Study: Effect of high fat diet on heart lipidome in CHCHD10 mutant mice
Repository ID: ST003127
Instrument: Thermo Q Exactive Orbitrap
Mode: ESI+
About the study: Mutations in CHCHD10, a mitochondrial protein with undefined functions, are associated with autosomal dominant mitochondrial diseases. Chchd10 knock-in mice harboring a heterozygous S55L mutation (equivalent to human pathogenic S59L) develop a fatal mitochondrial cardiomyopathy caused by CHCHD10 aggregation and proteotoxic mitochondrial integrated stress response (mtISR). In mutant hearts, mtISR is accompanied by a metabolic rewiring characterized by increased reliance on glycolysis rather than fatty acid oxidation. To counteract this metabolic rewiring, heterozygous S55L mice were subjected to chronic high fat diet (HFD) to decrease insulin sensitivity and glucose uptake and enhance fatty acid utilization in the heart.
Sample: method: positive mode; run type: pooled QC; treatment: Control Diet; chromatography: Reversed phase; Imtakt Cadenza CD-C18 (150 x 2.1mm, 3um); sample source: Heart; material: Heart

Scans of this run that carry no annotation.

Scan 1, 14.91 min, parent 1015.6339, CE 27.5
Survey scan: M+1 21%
ProductMz,RA
86.0962,28
146.9814,56
312.3367,3
337.2719,4
489.2350,4
623.4951,3
645.4834,100
769.4798,22
811.9457,4
828.5444,13

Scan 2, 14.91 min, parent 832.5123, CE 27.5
ProductMz,RA
86.0963,5
184.0730,100
185.0766,17
186.0775,5
207.9977,4

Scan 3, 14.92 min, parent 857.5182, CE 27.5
ProductMz,RA
86.0963,5
184.0730,100
185.0765,10
283.0182,9

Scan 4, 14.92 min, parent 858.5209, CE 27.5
ProductMz,RA
86.0963,5
184.0730,100
185.0765,18
186.0774,5
283.0182,9

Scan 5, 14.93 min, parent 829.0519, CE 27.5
ProductMz,RA
81.0698,4
86.0963,41
95.0853,4
146.9815,100
337.2724,7
489.2369,5
623.5003,7
624.5051,3
645.4836,73
646.4866,39
769.4816,5
770.4777,3

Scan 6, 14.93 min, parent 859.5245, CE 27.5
ProductMz,RA
86.0964,6
184.0730,100
185.0766,27
186.0775,14
283.0181,11
313.2736,6

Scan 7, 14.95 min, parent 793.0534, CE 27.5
ProductMz,RA
86.0963,4
184.0730,100
185.0765,5

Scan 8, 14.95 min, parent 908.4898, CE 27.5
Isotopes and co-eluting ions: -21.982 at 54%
ProductMz,RA
86.0960,16
125.0000,4
184.0731,100
185.0766,4
283.0182,74
284.0224,12
285.9988,4
502.3318,14
526.3285,15
527.3284,3
648.5029,9

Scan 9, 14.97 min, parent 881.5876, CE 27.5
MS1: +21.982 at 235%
ProductMz,RA
86.0962,7
184.0731,100
185.0770,9
283.0186,19
602.5197,6
603.5201,5
604.5258,10

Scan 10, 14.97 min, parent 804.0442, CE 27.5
ProductMz,RA
86.0963,9
146.9815,13
184.0730,100
645.4821,4

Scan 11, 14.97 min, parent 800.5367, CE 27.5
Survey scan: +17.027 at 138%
ProductMz,RA
86.0962,11
184.0730,100
502.3295,6
526.3248,3

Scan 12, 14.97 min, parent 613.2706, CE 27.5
ProductMz,RA
55.9191,60
119.8448,76
347.1019,100
371.6508,95

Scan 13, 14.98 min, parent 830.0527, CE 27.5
ProductMz,RA
86.0963,11
146.9814,18
184.0730,100
646.4876,15
647.4921,4

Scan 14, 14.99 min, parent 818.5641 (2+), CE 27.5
ProductMz,RA
86.0963,4
184.0730,100

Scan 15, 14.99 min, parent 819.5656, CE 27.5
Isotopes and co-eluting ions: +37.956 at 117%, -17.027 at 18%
ProductMz,RA
86.0964,5
184.0731,100
185.0768,11

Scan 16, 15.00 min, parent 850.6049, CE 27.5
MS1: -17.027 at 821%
ProductMz,RA
86.0963,3
184.0731,100

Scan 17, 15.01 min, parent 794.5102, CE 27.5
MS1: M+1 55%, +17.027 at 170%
ProductMz,RA
86.0963,13
162.9555,22
184.0731,100
185.0766,14
186.0776,4

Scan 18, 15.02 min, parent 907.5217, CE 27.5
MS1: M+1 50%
ProductMz,RA
86.0963,8
95.0855,4
184.0730,83
283.0183,100
339.2881,6
502.3279,5
526.3258,9
647.4998,9

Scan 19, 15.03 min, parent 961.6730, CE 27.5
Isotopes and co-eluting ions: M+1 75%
ProductMz,RA
184.0730,100

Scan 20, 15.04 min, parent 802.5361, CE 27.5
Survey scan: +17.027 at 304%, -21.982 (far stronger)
ProductMz,RA
86.0963,24
146.9815,38
184.0730,100
313.2733,5
619.4688,45
743.4605,6

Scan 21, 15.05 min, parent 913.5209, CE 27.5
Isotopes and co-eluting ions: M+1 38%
ProductMz,RA
86.0963,32
146.9814,52
184.0729,11
290.0312,11
337.2730,4
623.4996,9
645.3749,4
645.4839,100
769.4728,27
828.5430,9

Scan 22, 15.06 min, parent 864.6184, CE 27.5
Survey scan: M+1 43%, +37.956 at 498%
ProductMz,RA
86.0963,5
184.0730,100
604.5289,3

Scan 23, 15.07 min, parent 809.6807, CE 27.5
ProductMz,RA
86.0963,5
184.0730,100
185.0766,33
186.0774,22

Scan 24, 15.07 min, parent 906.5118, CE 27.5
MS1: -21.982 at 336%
ProductMz,RA
56.0803,5
76.0602,7
86.0962,13
91.0572,8
150.0862,6
184.0730,64
239.0946,14
283.0199,57
286.9894,100
287.9944,11
339.2891,10
355.0688,9
359.0274,9
422.2006,7
429.9146,8
431.7131,7
526.3256,9
601.5183,26

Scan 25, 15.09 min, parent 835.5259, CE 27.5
ProductMz,RA
86.0963,6
184.0730,100
185.0766,27
186.0774,17
575.5014,6

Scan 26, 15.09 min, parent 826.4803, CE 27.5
ProductMz,RA
86.0961,11
179.9818,22
184.0729,100
367.1923,3
455.1848,3
473.1964,13

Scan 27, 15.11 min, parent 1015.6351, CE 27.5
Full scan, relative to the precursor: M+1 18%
ProductMz,RA
70.0920,3
86.0963,30
146.9815,56
337.2719,4
377.9260,4
540.7070,3
623.5031,11
645.4843,100
646.4940,3
690.3120,3
769.4689,21
828.5461,5
880.6852,4

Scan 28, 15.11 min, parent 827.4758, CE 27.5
ProductMz,RA
81.0697,4
86.0963,41
95.0853,3
146.9815,90
179.9817,30
184.0729,71
185.0766,9
337.2727,9
473.1976,9
474.2020,4
623.5019,4
645.4833,100
769.4739,9

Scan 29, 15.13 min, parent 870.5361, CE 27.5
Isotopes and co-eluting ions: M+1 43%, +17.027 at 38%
ProductMz,RA
86.0963,60
129.9737,4
146.9807,10
150.1508,6
162.9553,100
184.0732,6
200.8123,4
252.0139,6
526.3278,18
578.6464,6
619.4713,9
707.9988,5

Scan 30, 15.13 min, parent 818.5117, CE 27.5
ProductMz,RA
86.0963,6
184.0730,100

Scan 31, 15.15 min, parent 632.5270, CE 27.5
ProductMz,RA
102.1276,100

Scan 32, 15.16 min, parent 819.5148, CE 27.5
ProductMz,RA
86.0963,5
184.0730,100
185.0765,10

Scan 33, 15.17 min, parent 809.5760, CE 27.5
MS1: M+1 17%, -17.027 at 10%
ProductMz,RA
86.0963,5
120.9660,3
164.0080,6
184.0730,100
185.0765,32
186.0774,21
669.4830,8

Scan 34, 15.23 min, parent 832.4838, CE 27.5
ProductMz,RA
86.0963,4
184.0730,100

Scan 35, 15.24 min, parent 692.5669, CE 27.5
ProductMz,RA
86.0963,3
184.0731,100
185.0766,11
186.0773,9

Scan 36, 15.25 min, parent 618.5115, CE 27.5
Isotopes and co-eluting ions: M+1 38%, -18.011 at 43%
ProductMz,RA
88.1120,100

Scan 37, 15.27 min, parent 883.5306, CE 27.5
ProductMz,RA
86.0965,5
184.0731,100
185.0768,9
283.0183,29
601.5174,4

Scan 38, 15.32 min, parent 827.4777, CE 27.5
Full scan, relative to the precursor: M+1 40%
ProductMz,RA
86.0962,5
146.9813,7
179.9820,5
184.0730,100
185.0768,9
645.4843,7

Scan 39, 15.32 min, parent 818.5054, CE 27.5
ProductMz,RA
86.0963,6
162.9554,4
184.0730,100

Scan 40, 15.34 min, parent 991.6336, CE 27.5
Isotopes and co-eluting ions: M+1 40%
ProductMz,RA
86.0964,36
146.9816,100
599.5042,18
621.4843,81
622.4871,4
745.4758,22
804.5467,15

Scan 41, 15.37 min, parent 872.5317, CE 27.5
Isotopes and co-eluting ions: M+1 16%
ProductMz,RA
81.0696,4
86.0963,41
121.1016,3
123.1154,3
146.9815,91
184.0721,21
425.4959,4
473.1979,3
502.3282,5
552.3857,3
599.4985,21
604.9731,3
621.4842,100
622.4802,5
745.4736,27
804.5460,17

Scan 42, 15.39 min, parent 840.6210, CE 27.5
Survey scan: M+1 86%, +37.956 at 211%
ProductMz,RA
86.0962,5
184.0730,100

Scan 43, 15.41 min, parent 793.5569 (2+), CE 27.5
ProductMz,RA
86.0963,7
146.9815,16
184.0730,100
185.0764,6
310.2733,3
385.2722,5
386.2754,6
502.3278,6
599.5027,3
621.4835,13
622.4874,3
745.4739,4
804.5412,3

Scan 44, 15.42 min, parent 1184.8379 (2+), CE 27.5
ProductMz,RA
86.0962,11
91.8109,4
146.9816,15
184.0730,100
502.3283,4
621.4851,11
622.4872,5
745.4727,6
804.5455,6

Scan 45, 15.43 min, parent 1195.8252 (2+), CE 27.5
ProductMz,RA
69.7878,3
86.0962,54
91.8077,4
91.8123,4
95.0851,3
118.2793,3
146.9814,100
184.0728,33
228.9565,3
243.7128,3
308.0023,3
439.3600,3
599.5022,18
621.4833,89
622.4860,37
745.4771,29
746.4818,11
804.5533,32
805.5479,17
1307.6029,4
1621.8350,4

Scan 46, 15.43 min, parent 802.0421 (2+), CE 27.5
ProductMz,RA
81.0697,3
86.0962,52
91.8100,3
95.0853,4
104.1068,4
146.9813,27
184.0730,46
362.1741,10
443.2541,9
502.2638,7
502.3285,100
503.2650,3
503.3316,33
521.3001,13
521.8032,4
599.5004,14
619.4683,48
661.4160,4
661.9213,4
664.2659,3
743.4574,10
820.5128,4

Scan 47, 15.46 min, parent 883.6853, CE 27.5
ProductMz,RA
86.0962,5
184.0730,100
185.0762,7
283.0182,30
502.3292,6

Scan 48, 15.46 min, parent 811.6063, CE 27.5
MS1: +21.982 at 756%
ProductMz,RA
86.0962,10
95.0853,4
120.9659,4
164.0081,8
184.0730,100
185.0767,13
339.2883,4
340.2926,3
502.3280,11
503.3303,4
626.5205,4
670.4899,8

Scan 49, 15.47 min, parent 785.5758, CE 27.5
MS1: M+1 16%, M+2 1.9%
ProductMz,RA
86.0963,5
184.0730,100
185.0766,31
186.0774,23
187.0807,3

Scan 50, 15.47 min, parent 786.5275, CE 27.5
ProductMz,RA
86.0963,5
184.0730,100
185.0766,39
186.0774,40
187.0807,8
601.5187,10

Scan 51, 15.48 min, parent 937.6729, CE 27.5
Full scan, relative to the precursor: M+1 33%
ProductMz,RA
86.0966,3
184.0731,100

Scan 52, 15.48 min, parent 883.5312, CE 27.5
ProductMz,RA
86.0962,5
184.0730,100
185.0765,7
283.0182,26
502.3268,5

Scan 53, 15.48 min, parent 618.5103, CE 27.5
ProductMz,RA
88.1120,100
264.2683,13

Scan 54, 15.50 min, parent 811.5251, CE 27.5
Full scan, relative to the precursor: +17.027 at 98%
ProductMz,RA
86.0963,12
95.0855,5
120.9660,7
164.0081,6
184.0730,100
185.0767,12
186.0774,4
339.2870,7
502.3261,11
503.3289,4
626.5217,4
670.4843,12

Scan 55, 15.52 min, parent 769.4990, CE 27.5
ProductMz,RA
86.0963,4
184.0730,100
185.0766,12
195.0026,15

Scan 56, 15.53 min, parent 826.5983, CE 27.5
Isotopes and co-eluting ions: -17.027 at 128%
ProductMz,RA
86.0964,4
184.0730,100

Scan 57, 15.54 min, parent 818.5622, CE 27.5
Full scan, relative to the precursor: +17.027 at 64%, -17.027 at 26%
ProductMz,RA
86.0963,4
184.0729,100
385.2727,4

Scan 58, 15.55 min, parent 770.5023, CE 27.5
ProductMz,RA
86.0962,4
184.0730,100
185.0765,23
186.0774,8
195.0025,45
196.0062,4
576.5051,3

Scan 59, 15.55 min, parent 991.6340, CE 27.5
ProductMz,RA
86.0963,31
146.9814,100
599.5032,23
621.4830,79
622.4869,4
745.4747,26
804.5488,11

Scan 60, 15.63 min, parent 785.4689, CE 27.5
ProductMz,RA
86.0963,4
184.0730,100
185.0765,29
186.0773,17

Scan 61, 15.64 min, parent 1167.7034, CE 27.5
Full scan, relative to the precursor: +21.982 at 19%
ProductMz,RA
109.1011,4
184.0729,7
184.0972,15
197.0808,8
243.1159,7
261.1261,100
262.1295,18
359.1047,6
486.1563,6
493.0068,5
546.1926,4
568.5630,4
1070.7153,6

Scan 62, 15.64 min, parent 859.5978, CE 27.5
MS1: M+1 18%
ProductMz,RA
86.0962,5
184.0730,100
185.0766,14

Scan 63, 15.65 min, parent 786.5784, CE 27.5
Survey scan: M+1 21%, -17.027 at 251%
ProductMz,RA
86.0963,5
184.0730,100
185.0765,44
186.0774,42
187.0809,8
210.9765,3
601.5189,9
